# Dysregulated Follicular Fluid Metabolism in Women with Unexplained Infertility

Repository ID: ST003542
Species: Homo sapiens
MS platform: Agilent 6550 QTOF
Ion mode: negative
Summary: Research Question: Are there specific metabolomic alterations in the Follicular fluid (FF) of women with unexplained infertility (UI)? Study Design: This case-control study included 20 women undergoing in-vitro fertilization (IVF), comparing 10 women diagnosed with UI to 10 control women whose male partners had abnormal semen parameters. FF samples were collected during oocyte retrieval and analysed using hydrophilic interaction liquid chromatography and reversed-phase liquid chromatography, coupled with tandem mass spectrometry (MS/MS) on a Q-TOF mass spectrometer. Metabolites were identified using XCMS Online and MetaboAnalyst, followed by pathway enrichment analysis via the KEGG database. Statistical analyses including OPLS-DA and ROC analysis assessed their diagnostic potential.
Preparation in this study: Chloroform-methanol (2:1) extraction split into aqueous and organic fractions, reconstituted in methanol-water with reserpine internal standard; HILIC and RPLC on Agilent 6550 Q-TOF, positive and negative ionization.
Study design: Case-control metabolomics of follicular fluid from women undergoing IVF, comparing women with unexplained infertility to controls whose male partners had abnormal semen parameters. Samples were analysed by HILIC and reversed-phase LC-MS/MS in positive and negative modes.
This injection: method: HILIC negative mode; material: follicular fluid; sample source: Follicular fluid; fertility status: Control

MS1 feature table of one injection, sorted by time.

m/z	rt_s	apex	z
669.4478	1047	1.5e3	1
391.0922	1047	1.3e3	-
361.0934	1047	1.3e3	-
198.9495	1047	1.3e3	-
386.1436	1047	9.5e2	-
365.0432	1047	9.2e2	-
232.0592	1047	7.8e2	-
460.1621	1047	7.2e2	-
132.9910	1047	6.2e2	-
329.1965	1047	5.2e2	-
819.0132	1047	4.8e2	-
251.0323	1051	1.3e3	-
290.0595	1051	1.3e3	-
310.9846	1051	9.8e2	-
375.2683	1051	9.1e2	-
217.0217	1051	6.3e2	-
246.0521	1054	1.6e3	-
403.2991	1054	1.4e3	-
215.0043	1054	6.6e2	-
209.9302	1057	8.1e2	-
342.0192	1060	1.2e3	-
174.9480	1060	1.2e3	-
274.8760	1060	9.6e2	-
270.0362	1060	9.4e2	-
270.8933	1060	9.1e2	-
287.9050	1060	8.9e2	-
294.8813	1060	6.9e2	-
235.9146	1060	6.2e2	-
356.9900	1060	5.8e2	-
777.0059	1060	5.1e2	-
841.1302	1063	1.4e3	-
664.0886	1063	7.0e2	-
775.0026	1063	5.4e2	-
683.0114	1063	4.5e2	-
815.1213	1063	4.4e2	-
298.0319	1065	1.2e3	-
268.8952	1065	1.1e3	-
755.1302	1065	1.1e3	-
364.8825	1065	6.6e2	-
177.8998	1065	5.6e2	-
